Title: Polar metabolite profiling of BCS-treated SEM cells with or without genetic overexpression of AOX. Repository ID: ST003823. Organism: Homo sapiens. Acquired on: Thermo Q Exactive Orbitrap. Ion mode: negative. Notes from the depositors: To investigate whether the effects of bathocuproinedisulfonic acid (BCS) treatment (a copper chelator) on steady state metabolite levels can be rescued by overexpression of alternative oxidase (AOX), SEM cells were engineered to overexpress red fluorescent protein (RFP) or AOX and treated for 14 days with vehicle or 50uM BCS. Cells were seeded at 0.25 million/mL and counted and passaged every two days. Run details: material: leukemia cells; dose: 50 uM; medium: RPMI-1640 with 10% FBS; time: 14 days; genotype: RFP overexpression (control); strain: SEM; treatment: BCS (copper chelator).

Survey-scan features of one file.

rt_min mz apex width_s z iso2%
0.41 166.054 4.9e5 25 - -
0.85 194.906 5.6e5 73 - -
0.85 272.883 1.8e5 47 - -
0.92 166.054 5.0e5 24 - -
0.99 116.928 3.1e5 76 - -
1.10 195.906 7.2e4 79 - -
1.25 166.054 5.0e5 17 - -
1.54 166.054 5.0e5 23 - -
1.69 865.509 2.6e5 8 1 -
1.69 867.523 1.6e5 6 - -
1.69 819.523 1.5e5 6 - -
1.69 869.537 1.1e5 8 - -
1.69 328.148 6.3e4 5 - -
1.72 747.521 5.5e5 7 - -
1.72 775.556 2.9e5 6 1 -
1.72 773.539 1.3e5 6 - -
1.72 647.250 1.2e5 6 1 -
1.72 745.506 9.0e4 6 - -
1.72 619.219 7.3e4 5 - -
1.74 534.302 3.5e5 6 - -
1.74 465.305 2.6e5 6 1 -
1.74 484.305 1.2e6 6 1 -
1.74 883.540 1.0e6 7 1 -
1.74 810.533 8.2e5 7 1 -
1.74 836.551 8.2e5 6 1 -
1.74 786.534 7.5e5 7 1 -
1.74 834.533 6.3e5 7 1 -
1.74 838.567 5.9e5 9 1 -
1.74 98.398 3.5e5 7 - -
1.74 670.298 8.2e4 3 - -
1.74 404.761 7.4e4 3 - -
1.74 367.232 6.5e4 3 - -
1.76 626.273 6.0e5 6 1 -
1.76 393.769 3.3e5 5 2 -
1.76 438.991 1.1e5 4 - -
1.77 312.291 1.1e6 7 1 -
1.77 434.309 6.3e5 6 1 -
1.77 760.519 5.6e5 7 1 -
1.77 282.280 4.1e5 5 - -
1.77 863.571 3.3e5 7 1 -
1.77 774.535 2.6e5 6 - -
1.77 456.274 2.2e5 7 - -
1.77 857.525 2.1e5 6 - -
1.77 87.619 1.8e5 6 - -
1.77 98.509 1.7e5 6 - -
1.77 162.982 1.3e5 6 - -
1.77 516.288 1.1e5 3 - -
1.77 230.986 9.0e4 3 - -
1.79 328.286 4.6e5 8 1 -
1.79 749.194 8.2e5 7 - -
1.79 742.542 6.8e5 19 1 -
1.79 748.532 6.1e5 12 1 -
1.79 265.148 5.1e5 8 - -
1.79 298.942 3.7e5 4 - -
1.79 738.510 3.5e5 10 - -
1.79 745.561 2.2e5 6 - -
1.79 268.983 1.7e5 4 - -
1.79 337.185 1.5e5 4 - -
1.79 298.048 1.4e5 3 - -
1.79 225.149 9.8e4 7 - -
1.81 281.249 8.6e5 12 - -
1.81 269.248 3.4e5 10 - -
1.82 722.516 1.0e6 9 1 -
1.82 721.160 1.0e6 7 1 -
1.82 764.528 1.0e6 9 1 -
1.82 309.153 7.8e5 7 - -
1.82 183.011 6.6e5 10 - -
1.82 420.033 6.3e5 10 - -
1.82 295.137 4.4e5 7 - -
1.82 323.169 3.7e5 7 - -
1.82 506.978 3.3e5 12 - -
1.82 341.179 3.3e5 6 - -
1.82 135.986 3.1e5 10 - -
1.83 423.221 5.8e5 8 - -
1.83 290.990 4.5e5 10 - -
1.84 750.550 1.1e6 16 1 -
1.84 391.024 1.1e6 10 1 -
1.84 447.135 1.1e6 9 1 -
1.84 275.979 1.1e6 10 - -
1.84 870.592 9.1e5 10 1 -
1.84 744.557 6.0e5 35 - -
1.84 318.998 5.6e5 9 - -
1.84 410.978 4.9e5 10 - -
1.84 241.217 4.6e5 10 - -
1.84 108.003 4.0e5 10 - -
1.84 150.014 3.5e5 9 - -
1.84 106.995 3.0e5 12 - -
1.84 94.113 3.0e5 7 - -
1.84 325.148 3.0e5 6 - -
1.84 277.990 3.0e5 10 - -
1.84 327.163 2.9e5 6 - -
1.84 277.145 2.8e5 11 - -
1.84 878.977 2.4e5 9 - -
1.86 227.202 1.0e6 12 - -
1.86 336.014 9.9e5 9 - -
1.86 336.328 7.5e5 9 - -
1.86 305.019 6.3e5 8 - -
1.86 257.990 5.5e5 9 - -
1.86 316.011 2.7e5 10 - -
1.86 289.980 2.3e5 5 - -
1.86 334.978 2.2e5 6 - -
1.86 279.160 1.9e5 11 - -
1.86 94.114 9.7e5 9 - -
1.86 151.981 8.5e5 12 - -
1.86 818.559 7.3e5 15 - -
1.86 259.984 7.2e5 10 - -
1.86 842.562 7.0e5 15 - -
1.86 168.966 6.5e5 9 - -
1.86 105.751 6.4e5 10 - -
1.86 185.969 5.9e5 13 - -
1.86 123.999 4.3e5 12 - -
1.86 815.032 4.2e5 7 - -
1.86 151.040 4.0e5 60 - -
1.86 716.527 3.8e5 13 - -
1.86 225.010 3.6e5 11 - -
1.86 844.576 3.6e5 12 - -
1.86 289.024 2.8e5 10 - -
1.86 210.040 2.6e5 12 - -
1.86 416.946 2.5e5 7 - -
1.86 248.080 1.9e5 8 - -
1.86 338.106 1.7e5 10 - -
1.88 456.965 9.7e5 6 - -
1.88 455.971 8.6e5 10 - -
1.88 378.942 5.4e5 10 - -
1.88 363.978 3.3e5 9 - -
1.88 379.215 3.2e5 9 - -
1.89 792.544 1.2e6 12 - -
1.89 846.593 1.2e6 16 1 -
1.89 244.008 1.0e6 9 - -
1.89 393.022 8.4e5 9 1 -
1.89 868.577 8.0e5 13 1 -
1.89 798.253 7.5e5 9 - -
1.89 94.753 7.2e5 10 - -
1.89 382.999 7.0e5 8 - -
1.89 383.008 5.3e5 11 - -
1.89 426.986 4.0e5 6 - -
1.89 794.557 3.7e5 13 - -
1.89 485.991 3.0e5 11 - -
1.89 179.017 2.8e5 12 - -
1.89 269.212 2.5e5 7 - -
1.89 244.017 2.5e5 9 - -
1.89 334.001 2.3e5 6 - -
1.89 288.015 1.9e5 9 - -
1.91 239.129 3.0e5 10 - -
1.91 253.217 8.8e4 7 - -
1.91 212.002 8.9e5 10 - -
1.91 239.060 7.3e5 9 - -
1.91 352.981 5.2e5 13 - -
1.91 378.804 4.8e5 4 - -
1.91 223.028 4.7e5 13 - -
1.91 332.974 4.2e5 12 - -
1.91 422.757 4.1e5 4 - -
1.91 337.012 4.1e5 10 - -
1.91 439.112 3.6e5 6 - -
1.91 832.988 3.5e5 4 - -
1.91 205.160 3.5e5 12 - -
1.91 843.566 3.0e5 18 - -
1.91 249.150 2.9e5 18 - -
1.91 229.986 2.6e5 8 - -
1.91 154.004 2.5e5 7 - -
1.91 395.165 2.4e5 8 - -
1.91 235.170 2.3e5 4 - -
1.91 223.134 2.3e5 7 - -
1.91 845.580 2.1e5 6 - -
1.91 228.205 2.1e5 4 - -
1.91 528.273 1.9e5 5 - -
1.91 307.155 1.1e5 7 - -
1.93 394.965 8.9e5 3 - -
1.93 503.973 3.5e5 11 - -
1.93 257.981 2.4e5 8 - -
1.94 349.978 9.2e5 10 - -
1.94 269.139 7.9e5 7 - -
1.94 193.008 4.8e5 15 - -
1.94 793.548 4.6e5 13 - -
1.94 213.186 3.5e5 10 - -
1.94 153.992 2.3e5 9 - -
1.94 469.365 2.1e5 5 - -
1.94 236.484 2.1e5 6 - -
1.94 275.007 1.4e5 4 - -
1.96 456.972 1.2e6 11 1 40
1.96 354.102 2.1e5 5 - -
1.96 646.989 1.2e5 4 - -
1.96 255.160 1.0e5 8 - -
1.96 241.181 9.3e4 9 - -
1.96 185.155 5.5e5 12 1 -
1.96 848.607 4.7e5 34 - -
1.96 551.957 4.0e5 9 - -
1.96 402.021 3.8e5 8 - -
1.96 251.483 3.8e5 11 - -
1.96 216.124 3.5e5 7 - -
1.96 616.473 2.2e5 11 1 -
1.96 227.165 2.0e5 6 - -
1.96 273.478 1.5e5 4 - -
1.96 386.074 1.2e5 3 - -
1.96 283.192 1.1e5 4 - -
1.96 240.059 1.0e5 3 - -
1.96 504.976 9.4e4 4 - -
1.96 579.937 8.2e4 8 - -
1.96 243.160 8.2e4 6 - -
1.96 281.139 7.9e4 6 - -
1.96 323.000 6.5e4 4 - -
1.98 639.901 4.4e5 9 1 -
1.98 499.100 2.2e5 9 - -
1.98 243.196 1.1e5 7 - -
1.99 258.007 3.7e5 7 - -
1.99 860.617 3.6e5 10 - -
1.99 211.134 1.9e5 10 - -
1.99 209.155 1.9e5 6 - -
1.99 187.134 1.3e5 13 - -
1.99 515.991 1.3e5 7 - -
1.99 236.105 8.6e4 19 - -
1.99 823.590 8.1e4 18 - -
1.99 247.170 6.8e4 4 - -
2.00 477.080 1.0e5 9 - -
2.00 229.144 1.0e5 6 - -
2.00 291.160 6.9e4 24 - -
2.01 764.569 5.4e5 16 - -
2.01 376.973 3.4e5 7 - -
2.01 745.561 3.3e5 27 - -
2.01 213.150 2.8e5 12 - -
2.01 770.060 1.3e5 7 - -
2.01 270.171 1.2e5 6 - -
2.01 735.532 8.5e4 7 - -
2.01 500.278 8.4e4 8 - -
2.01 288.994 7.4e4 7 - -
2.01 442.920 7.4e4 7 - -
2.01 386.934 7.2e4 6 - -
2.01 215.129 6.9e4 18 - -
2.01 255.124 6.9e4 13 - -
2.01 275.165 6.6e4 4 - -
2.01 257.212 5.9e4 3 - -
2.01 300.182 5.8e4 4 - -
2.03 253.144 2.5e5 7 - -
2.03 226.181 6.0e5 9 1 -
2.03 138.002 5.3e5 9 - -
2.03 332.984 3.6e5 7 - -
2.03 262.064 3.0e5 7 1 30
2.03 575.995 2.7e5 9 1 -
2.03 123.015 1.9e5 10 - -
2.03 124.023 1.4e5 7 - -
2.03 140.018 1.4e5 7 - -
2.03 306.994 1.3e5 6 - -
2.03 240.160 1.1e5 7 - -
2.03 752.559 1.0e5 15 - -
2.03 778.583 8.8e4 13 - -
2.03 480.309 8.5e4 9 - -
2.03 227.038 8.3e4 6 - -
2.03 287.223 8.2e4 9 - -
2.03 179.995 8.1e4 10 - -
2.03 806.596 7.2e4 10 - -
2.03 365.139 6.0e4 6 - -
2.05 591.944 2.5e5 9 1 19
2.05 485.085 1.1e5 8 1 -
2.05 437.267 6.6e4 9 - -
2.06 212.012 1.0e6 9 1 32
2.06 270.207 8.9e5 7 1 -
2.06 354.962 8.2e5 9 1 33
2.06 498.289 6.0e5 9 1 -
2.06 584.358 3.3e5 9 1 -
2.06 482.254 2.5e5 15 2 -
2.06 199.134 2.0e5 15 - -
2.06 153.092 1.1e5 24 - -
2.06 163.113 1.1e5 27 - -
2.06 256.155 9.1e4 6 - -
2.06 112.988 7.9e4 15 - -
2.06 126.011 7.5e4 6 - -
2.08 221.082 2.9e5 6 - -
2.08 449.048 1.2e5 9 1 -
2.08 582.342 8.8e4 10 1 -
2.08 166.040 5.6e5 9 - -
2.08 149.010 4.9e5 9 - -
2.08 201.113 4.1e5 10 - -
2.08 177.092 2.4e5 12 - -
2.08 279.044 2.2e5 6 - -
2.08 147.030 2.1e5 97 - -
2.08 215.165 1.5e5 10 - -
2.08 301.011 1.4e5 8 - -
2.08 362.958 1.4e5 8 1 -
2.08 74.007 1.2e5 6 - -
2.08 303.948 1.1e5 7 - -
2.08 211.098 1.0e5 24 - -
2.08 323.035 9.9e4 4 - -
2.08 149.097 9.7e4 12 - -
2.08 125.097 9.2e4 13 - -
2.08 169.123 9.0e4 30 - -
2.08 316.040 7.8e4 10 - -
2.08 242.052 7.1e4 9 - -
2.10 556.327 2.2e5 10 1 -
2.10 318.968 1.9e5 9 1 -
2.10 272.186 6.9e4 9 - -
2.11 344.027 3.8e5 6 1 -
2.11 256.192 3.4e5 7 1 -
2.11 471.069 1.7e5 9 1 -
2.11 229.959 1.1e5 15 - -
2.11 249.170 1.1e5 9 - -
2.11 463.064 1.1e5 9 1 -
2.11 241.108 1.0e5 9 - -
2.11 282.021 7.9e4 7 - -
2.11 409.236 6.9e4 9 - -
2.11 389.126 6.8e4 9 - -
2.11 446.898 6.6e4 9 - -
2.11 395.970 6.5e4 4 - -
2.11 117.056 6.2e4 13 - -
2.11 172.958 5.9e4 9 - -
2.11 238.109 5.9e4 6 - -
2.11 225.113 5.7e4 10 - -
2.13 263.023 8.2e4 6 - -
2.13 214.181 2.4e5 7 - -
2.13 170.985 1.3e5 7 - -
2.13 155.071 1.3e5 34 - -
2.13 168.984 1.1e5 7 - -
2.13 93.019 9.6e4 13 - -
2.13 873.676 7.4e4 18 - -
2.15 378.023 3.8e5 7 - -
2.15 254.022 8.4e4 7 - -
2.15 334.033 8.0e4 6 - -
2.16 197.996 6.2e5 9 - -
2.16 272.062 4.6e5 7 1 9
2.16 214.018 2.7e5 7 - -
2.16 141.092 1.8e5 21 - -
2.16 151.010 1.5e5 9 - -
2.16 272.050 1.3e5 8 - -
2.16 268.028 1.3e5 6 - -
2.16 149.036 1.1e5 7 - -
2.16 307.112 1.1e5 7 1 -
2.16 465.018 1.1e5 7 1 -
2.16 254.052 1.1e5 7 - -
2.16 284.049 9.8e4 7 - -
2.16 123.902 6.0e4 7 - -
2.16 111.020 5.9e4 7 - -
2.18 224.039 3.2e5 6 - -
2.18 285.218 1.7e5 8 1 -
2.18 517.988 1.1e5 9 - -
2.18 349.992 1.1e5 7 - -
2.18 225.008 7.2e4 7 - -
2.18 465.145 6.3e4 9 - -
2.18 489.025 6.0e4 6 - -
2.18 393.981 8.0e5 7 1 7
2.18 185.118 2.5e5 22 - -
2.18 136.040 2.5e5 10 - -
2.18 264.160 2.5e5 15 1 -
2.18 199.993 1.8e5 9 - -
2.18 243.174 1.6e5 6 - -
2.18 213.023 1.4e5 7 - -
2.18 321.001 1.3e5 8 1 -
2.18 154.006 1.2e5 6 - -
2.18 103.040 1.0e5 10 - -
2.18 289.932 9.6e4 8 - -
2.18 182.010 8.5e4 15 - -
2.18 186.014 7.5e4 6 - -
2.18 151.051 6.5e4 6 - -
2.18 227.092 6.1e4 16 - -
2.18 438.991 6.0e4 13 - -
2.18 86.025 5.7e4 10 - -
2.18 167.071 5.6e4 9 - -
2.20 521.993 5.9e4 10 - -
2.20 261.946 5.7e4 9 - -
2.21 182.038 5.1e5 9 1 34
2.21 448.307 4.8e5 8 1 6
2.21 366.063 2.8e5 9 1 -
2.21 297.895 1.5e5 8 - -
2.21 268.073 1.3e5 7 - -
2.21 155.108 1.3e5 25 - -
2.21 198.990 1.1e5 24 - -
2.21 241.192 8.5e4 6 - -
2.21 201.150 7.3e4 10 - -
2.21 99.045 7.3e4 16 - -
2.21 341.282 5.9e4 7 - -
2.21 233.039 5.6e4 9 - -
2.21 126.905 5.6e4 12 - -
2.21 260.493 5.6e4 9 - -
2.23 413.064 4.1e5 7 1 9
2.23 312.055 5.3e5 8 1 3
2.23 322.073 2.4e5 9 1 -
2.23 184.017 2.0e5 7 - -
2.23 159.066 8.3e4 16 - -
2.23 197.118 6.6e4 9 - -
2.23 261.491 6.6e4 7 - -
2.23 197.082 6.5e4 6 - -
2.23 243.123 6.2e4 9 - -
2.23 415.010 5.8e4 6 - -
2.23 145.123 5.7e4 7 - -
2.23 122.033 5.5e4 16 - -
2.25 295.898 4.5e5 9 1 -
2.25 268.064 1.6e5 7 - -
2.25 536.044 1.1e5 6 - -
2.25 228.205 5.7e4 15 - -
2.26 265.029 2.8e5 6 1 -
2.26 681.047 1.4e5 6 1 -
2.26 514.284 1.4e5 6 1 -
2.26 213.113 1.1e5 18 - -
2.26 100.985 7.1e4 45 - -
2.26 240.059 6.3e4 4 - -
2.26 182.989 6.0e4 21 - -
2.28 468.953 2.4e5 6 1 -
2.28 535.023 5.7e4 6 - -
2.28 171.103 9.3e5 16 1 -
2.28 178.984 2.8e5 13 - -
2.28 449.048 2.6e5 6 1 -
2.28 185.028 2.6e5 6 - -
